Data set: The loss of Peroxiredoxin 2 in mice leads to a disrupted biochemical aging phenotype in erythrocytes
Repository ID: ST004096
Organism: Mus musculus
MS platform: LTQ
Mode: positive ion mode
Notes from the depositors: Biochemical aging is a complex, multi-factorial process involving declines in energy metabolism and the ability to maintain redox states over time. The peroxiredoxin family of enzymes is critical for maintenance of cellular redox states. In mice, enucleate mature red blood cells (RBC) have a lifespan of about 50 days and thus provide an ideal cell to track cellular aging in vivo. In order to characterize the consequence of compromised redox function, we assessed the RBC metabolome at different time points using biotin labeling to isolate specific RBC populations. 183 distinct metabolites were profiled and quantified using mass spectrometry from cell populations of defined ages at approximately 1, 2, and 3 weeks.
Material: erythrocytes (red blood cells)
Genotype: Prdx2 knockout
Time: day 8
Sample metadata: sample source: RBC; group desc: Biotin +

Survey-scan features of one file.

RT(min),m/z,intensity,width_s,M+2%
5.15,386.4,2.3e4,4,-
5.15,465.2,2.1e4,3,-
5.15,238.1,1.8e4,2,-
5.15,712.5,1.5e4,7,-
5.15,610.2,1.5e4,4,-
5.15,522.2,1.5e4,4,-
5.15,190.2,9.8e3,3,-
5.16,319.2,6.1e4,2,-
5.16,321.3,4.6e4,2,-
5.16,329.3,4.6e4,7,-
5.16,364.1,4.4e4,2,-
5.16,480.1,3.7e4,2,-
5.16,328.2,2.8e4,4,-
5.16,693.9,2.5e4,3,-
5.16,856.4,2.4e4,2,-
5.16,677.7,2.1e4,5,-
5.16,544.0,1.7e4,2,-
5.16,696.0,1.7e4,4,-
5.16,740.4,1.5e4,3,-
5.16,630.1,1.4e4,5,-
5.16,541.3,1.4e4,5,-
5.16,728.2,1.2e4,2,-
5.16,584.8,9.8e3,3,-
5.16,875.2,8.2e3,3,-
5.16,459.2,7.2e3,2,-
5.17,292.1,6.5e4,2,-
5.17,700.9,6.3e4,2,-
5.17,243.2,4.9e4,2,-
5.17,275.3,4.2e4,2,-
5.17,718.4,3.6e4,4,-
5.17,340.2,2.5e4,4,-
5.17,537.3,2.5e4,2,-
5.17,641.2,1.3e4,5,-
5.17,269.2,5.0e4,4,-
5.17,469.5,4.6e4,3,-
5.17,295.2,4.2e4,3,-
5.17,754.4,3.2e4,3,-
5.17,646.2,1.9e4,4,-
5.17,786.5,1.8e4,2,-
5.17,485.2,1.7e4,6,-
5.17,504.3,1.6e4,7,-
5.17,710.7,1.6e4,3,-
5.17,618.4,1.3e4,2,-
5.17,551.6,1.1e4,3,-
5.18,350.4,6.7e4,2,-
5.18,351.4,4.1e4,2,-
5.18,755.4,4.1e4,2,-
5.18,314.1,3.3e4,5,-
5.18,519.3,2.6e4,4,-
5.18,757.5,2.2e4,7,-
5.18,742.8,1.7e4,3,-
5.18,632.4,1.1e4,2,-
5.18,737.6,7.2e3,2,-
5.18,175.0,6.7e4,2,-
5.18,472.3,6.5e4,2,-
5.18,352.6,4.0e4,3,-
5.18,207.1,4.0e4,2,-
5.18,744.4,3.8e4,2,-
5.18,758.1,1.6e4,2,-
5.18,588.3,1.2e4,6,-
5.18,567.3,1.2e4,2,-
5.19,314.9,4.7e4,2,-
5.19,466.1,3.8e4,2,-
5.19,406.1,2.5e4,7,-
5.19,727.0,2.2e4,3,-
5.19,788.6,1.4e4,3,-
5.19,878.4,1.4e4,3,-
5.19,633.7,1.0e4,3,-
5.20,463.6,6.4e4,4,-
5.20,838.3,5.3e4,3,-
5.20,575.7,2.7e4,2,-
5.20,711.5,2.3e4,4,-
5.20,882.2,2.0e4,3,-
5.20,517.0,1.8e4,3,-
5.20,606.4,1.5e4,3,-
5.20,493.3,1.2e4,3,-
5.20,847.2,8.1e3,2,-
5.20,768.0,6.5e4,2,-
5.20,676.4,5.2e4,3,-
5.20,464.1,3.9e4,4,-
5.20,666.2,3.5e4,3,-
5.20,644.3,3.5e4,2,-
5.20,716.3,3.4e4,4,-
5.20,808.5,3.3e4,2,-
5.20,838.7,2.5e4,3,-
5.20,491.3,2.2e4,4,-
5.20,828.5,2.0e4,7,-
5.20,770.2,1.9e4,4,-
5.20,490.1,1.9e4,3,-
5.20,602.1,1.1e4,2,-
5.20,642.0,9.0e3,2,-
5.21,381.3,3.9e4,2,-
5.21,740.2,3.7e4,2,-
5.21,903.8,2.7e4,13,-
5.21,873.5,2.5e4,4,-
5.21,509.2,1.8e4,4,-
5.21,495.3,1.7e4,2,-
5.21,520.3,1.6e4,6,-
5.21,710.6,1.5e4,3,-
5.21,852.3,1.4e4,2,-
5.22,234.1,5.5e4,16,-
5.22,800.6,4.3e4,3,-
5.22,195.2,2.9e4,10,-
5.22,223.2,2.6e4,7,-
5.22,473.3,2.5e4,3,-
5.22,876.2,2.5e4,6,-
5.22,770.6,1.8e4,3,-
5.22,100.2,1.7e4,7,-
5.22,592.5,1.3e4,4,-
5.22,685.2,1.3e4,3,-
5.22,819.3,1.2e4,4,-
5.22,743.7,9.6e3,3,-
5.22,235.2,5.0e4,2,-
5.22,281.2,4.8e4,4,-
5.22,319.5,3.3e4,3,-
5.22,679.5,3.0e4,4,-
5.22,306.2,2.6e4,4,-
5.22,856.5,2.1e4,3,-
5.22,787.9,1.9e4,2,-
5.22,658.2,1.9e4,2,-
5.22,555.3,1.5e4,4,-
5.22,889.1,1.2e4,3,-
5.23,201.0,4.7e4,13,-
5.23,366.3,4.0e4,4,-
5.23,590.4,2.3e4,2,-
5.23,822.2,2.1e4,4,-
5.23,813.4,2.1e4,2,-
5.23,551.1,1.6e4,3,-
5.23,687.3,1.3e4,4,-
5.23,499.3,1.2e4,3,-
5.23,563.5,1.1e4,3,-
5.23,849.5,8.7e3,6,-
5.24,278.2,5.7e4,4,-
5.24,411.7,5.5e4,3,-
5.24,165.0,5.2e4,14,-
5.24,393.3,2.9e4,4,-
5.24,772.3,2.9e4,2,-
5.24,182.2,2.5e4,12,-
5.24,211.2,2.4e4,5,-
5.24,253.3,2.1e4,15,-
5.24,690.4,1.9e4,3,-
5.24,549.3,1.6e4,3,-
5.24,710.1,1.4e4,3,-
5.24,502.3,1.4e4,2,-
5.24,608.5,1.2e4,8,-
5.24,116.2,9.4e3,3,-
5.24,363.2,6.4e4,2,-
5.24,603.4,5.7e4,1,-
5.24,242.3,4.8e4,2,-
5.24,861.3,3.4e4,2,-
5.24,605.4,3.3e4,4,-
5.24,771.4,2.9e4,5,-
5.24,804.6,2.7e4,5,-
5.24,149.1,2.6e4,6,-
5.24,682.3,2.4e4,5,-
5.24,905.2,2.0e4,5,-
5.24,514.3,1.7e4,3,-
5.24,193.2,1.6e4,3,-
5.24,219.2,1.5e4,14,-
5.24,461.3,1.2e4,4,-
5.24,848.8,1.2e4,3,-
5.24,131.2,1.1e4,2,-
5.24,507.3,9.5e3,4,-
5.25,365.2,5.8e4,3,-
5.25,265.3,3.9e4,2,-
5.25,714.4,3.9e4,2,-
5.25,270.2,3.3e4,3,-
5.25,228.3,2.9e4,6,-
5.25,455.2,2.5e4,5,-
5.25,803.8,2.0e4,3,-
5.25,807.9,1.8e4,7,-
5.25,730.4,1.7e4,4,-
5.25,535.1,9.1e3,4,-
5.26,213.2,5.7e4,5,-
5.26,793.4,5.2e4,6,-
5.26,836.2,4.1e4,5,-
5.26,284.3,3.1e4,15,-
5.26,160.4,2.6e4,8,-
5.26,785.4,2.3e4,4,-
5.26,596.4,1.9e4,4,-
5.26,547.3,4.6e4,5,-
5.26,481.9,3.8e4,4,-
5.26,449.3,2.8e4,8,-
5.26,700.0,2.2e4,3,-
5.26,708.4,2.1e4,4,-
5.26,663.5,2.0e4,7,-
5.26,492.3,1.8e4,7,-
5.26,233.1,1.6e4,4,-
5.26,630.2,1.5e4,3,-
5.26,658.8,1.5e4,2,-
5.26,686.1,1.3e4,6,-
5.27,372.2,6.7e4,6,-
5.27,857.4,6.4e4,4,-
5.27,404.4,4.4e4,3,-
5.27,828.6,4.0e4,7,-
5.27,196.1,3.7e4,8,-
5.27,796.5,2.8e4,3,-
5.27,518.1,1.7e4,6,-
5.27,537.0,1.3e4,4,-
5.28,344.2,5.5e4,2,-
5.28,412.1,5.0e4,6,-
5.28,373.1,4.0e4,2,-
5.28,267.3,4.0e4,7,-
5.28,750.3,3.9e4,8,-
5.28,255.2,3.1e4,11,-
5.28,754.8,2.9e4,2,-
5.28,745.7,2.0e4,4,-
5.28,518.4,1.7e4,5,-
5.28,640.3,1.7e4,6,-
5.28,677.3,1.6e4,4,-
5.28,892.5,1.3e4,2,-
5.28,266.2,1.2e4,4,-
5.28,540.4,1.0e4,3,-
5.28,352.2,4.5e4,3,-
5.28,856.2,4.3e4,4,-
5.28,328.3,4.0e4,2,-
5.28,572.3,3.8e4,2,-
5.28,718.6,3.6e4,1,-
5.28,674.4,3.4e4,2,-
5.28,751.2,3.2e4,3,-
5.28,866.6,2.9e4,5,-
5.28,485.3,1.9e4,4,-
5.28,641.4,1.8e4,7,-
5.28,529.7,1.2e4,2,-
5.28,887.9,1.2e4,4,-
5.29,227.2,5.6e4,5,-
5.29,788.4,4.6e4,3,-
5.29,713.1,4.5e4,3,-
5.29,700.2,3.2e4,7,-
5.29,874.4,2.0e4,6,-
5.29,737.9,2.0e4,5,-
5.29,582.5,1.8e4,2,-
5.30,713.5,6.9e4,2,-
5.30,835.6,5.7e4,4,-
5.30,719.7,4.6e4,3,-
5.30,810.0,4.4e4,6,-
5.30,660.6,4.3e4,2,-
5.30,712.4,4.3e4,3,-
5.30,296.3,4.0e4,3,-
5.30,217.2,3.4e4,9,-
5.30,808.6,3.2e4,2,-
5.30,334.2,3.1e4,6,-
5.30,494.6,2.9e4,4,-
5.30,578.2,2.9e4,2,-
5.30,688.2,2.9e4,5,-
5.30,491.7,2.8e4,2,-
5.30,710.9,2.6e4,6,-
5.30,463.3,2.6e4,2,-
5.30,839.7,2.5e4,7,-
5.30,561.5,1.7e4,4,-
5.30,521.3,1.6e4,4,-
5.30,569.4,1.5e4,4,-
5.30,707.9,1.5e4,3,-
5.30,742.2,1.5e4,4,-
5.30,890.5,1.4e4,4,-
5.30,685.2,1.3e4,6,-
5.30,728.4,6.4e4,3,-
5.30,256.3,5.7e4,4,-
5.30,387.2,5.3e4,3,-
5.30,718.0,4.6e4,3,-
5.30,410.1,3.5e4,5,-
5.30,784.2,3.1e4,3,-
5.30,820.6,2.8e4,8,-
5.30,851.3,2.4e4,4,-
5.30,294.2,2.1e4,12,-
5.30,809.3,2.1e4,4,-
5.30,695.2,1.9e4,2,-
5.30,765.4,1.8e4,9,-
5.30,588.3,1.7e4,2,-
5.30,624.3,1.5e4,2,-
5.30,613.5,1.4e4,5,-
5.30,619.2,1.4e4,4,-
5.30,842.7,1.2e4,4,-
5.30,194.3,1.2e4,4,-
5.31,810.4,6.4e4,11,-
5.31,729.9,4.1e4,2,-
5.31,825.6,3.2e4,5,-
5.31,672.1,1.9e4,3,-
5.31,249.2,1.8e4,13,-
5.31,497.2,1.7e4,6,-
5.31,543.3,1.6e4,6,-
5.31,897.5,1.3e4,5,-
5.31,698.7,1.3e4,7,-
5.31,555.7,9.5e3,4,-
5.32,458.1,5.3e4,2,-
5.32,802.4,4.7e4,3,-
5.32,178.2,2.5e4,4,-
5.32,233.4,2.2e4,4,-
5.32,701.1,2.1e4,4,-
5.32,179.2,2.0e4,3,-
5.32,580.2,1.6e4,3,-
5.32,134.3,1.2e4,11,-
5.32,610.1,1.2e4,4,-
5.32,868.3,9.0e3,8,-
5.32,630.4,6.1e4,2,-
5.32,674.6,5.3e4,2,-
5.32,560.5,3.4e4,3,-
5.32,532.3,3.1e4,3,-
5.32,632.4,2.7e4,2,-
5.32,453.3,2.0e4,3,-
5.32,672.5,2.0e4,4,-
5.32,652.4,1.9e4,6,-
5.32,615.6,1.7e4,4,-
5.32,248.1,1.6e4,6,-
5.32,480.9,1.3e4,4,-
5.33,378.2,6.5e4,2,-
5.33,522.8,5.6e4,2,-
5.33,390.4,4.6e4,9,-
5.33,523.7,3.3e4,4,-
5.33,727.5,3.2e4,4,-
5.33,533.4,3.0e4,7,-
5.33,537.4,2.1e4,8,-
5.33,519.4,1.9e4,6,-
5.33,732.3,1.9e4,11,-
5.33,467.2,1.6e4,7,-
5.33,880.1,1.5e4,6,-
5.33,694.5,1.5e4,6,-
5.33,560.0,1.2e4,4,-
5.34,129.1,3.7e4,20,-
5.34,511.4,2.7e4,4,-
5.34,903.5,2.6e4,3,-
5.34,796.5,2.5e4,11,-
5.34,628.3,2.4e4,3,-
5.34,218.1,2.1e4,5,-
5.34,212.2,1.9e4,15,-
5.34,801.3,1.7e4,7,-
5.34,590.2,1.4e4,4,-
5.34,118.2,1.0e4,4,-
5.34,285.3,4.8e4,4,-
5.34,574.4,4.5e4,3,-
5.34,286.2,4.4e4,7,-
5.34,343.2,3.5e4,14,-
5.34,510.2,3.2e4,6,-
5.34,451.1,3.0e4,6,-
5.34,374.2,2.5e4,8,-
5.34,759.5,2.4e4,3,-
5.34,780.5,2.4e4,13,-
5.34,505.4,2.3e4,5,-
5.34,157.2,2.2e4,13,-
5.34,723.6,2.0e4,3,-
5.34,538.3,1.9e4,3,-
5.34,193.2,1.6e4,9,-
5.34,656.0,1.4e4,3,-
5.35,292.1,6.8e4,3,-
5.35,289.3,4.6e4,7,-
5.35,757.5,4.1e4,6,-
5.35,702.3,3.9e4,4,-
5.35,506.2,3.7e4,4,-
5.35,446.3,3.6e4,14,-
5.35,293.2,3.3e4,12,-
5.35,388.3,2.9e4,11,-
5.35,186.2,2.8e4,8,-
5.35,767.1,2.2e4,5,-
5.35,822.6,2.0e4,5,-
5.35,220.1,1.4e4,6,-
5.35,508.2,1.4e4,4,-
5.35,714.3,1.3e4,4,-
5.35,143.2,1.2e4,4,-
5.36,440.1,6.4e4,10,-
5.36,644.4,5.7e4,2,-
5.36,646.5,4.9e4,3,-
5.36,740.4,3.7e4,2,-
5.36,461.3,3.4e4,2,-
5.36,666.3,3.3e4,2,-
5.36,667.4,2.7e4,4,-
5.36,187.1,2.4e4,8,-
5.36,124.2,2.3e4,21,-
5.36,837.8,2.0e4,6,-
5.36,725.6,2.0e4,9,-
5.36,838.6,1.9e4,3,-
5.36,607.5,1.3e4,2,-
5.36,425.4,5.6e4,2,-
5.36,174.2,2.3e4,8,-
5.36,622.4,2.2e4,7,-
5.36,651.4,1.9e4,9,-
5.36,462.3,1.9e4,4,-
5.36,183.2,1.8e4,7,-
5.36,669.5,1.6e4,3,-
5.37,382.2,6.7e4,6,-
5.37,317.2,6.2e4,4,-
5.37,785.4,5.8e4,2,-
5.37,835.4,3.0e4,3,-
5.37,270.2,2.9e4,8,-
5.37,766.3,2.4e4,2,-
5.37,846.2,2.1e4,7,-
5.37,559.9,1.8e4,2,-
5.37,191.2,1.7e4,6,-
5.37,571.0,1.1e4,3,-
5.37,189.2,1.1e4,5,-
5.38,720.5,6.6e4,7,-
5.38,271.2,6.5e4,4,-
5.38,287.2,6.2e4,4,-
5.38,458.1,5.9e4,2,-
5.38,500.3,4.9e4,2,-
5.38,379.3,3.9e4,6,-
5.38,779.5,3.4e4,6,-
5.38,241.2,3.3e4,8,-
5.38,479.9,3.2e4,3,-
5.38,225.2,3.0e4,13,-
5.38,660.5,2.1e4,4,-
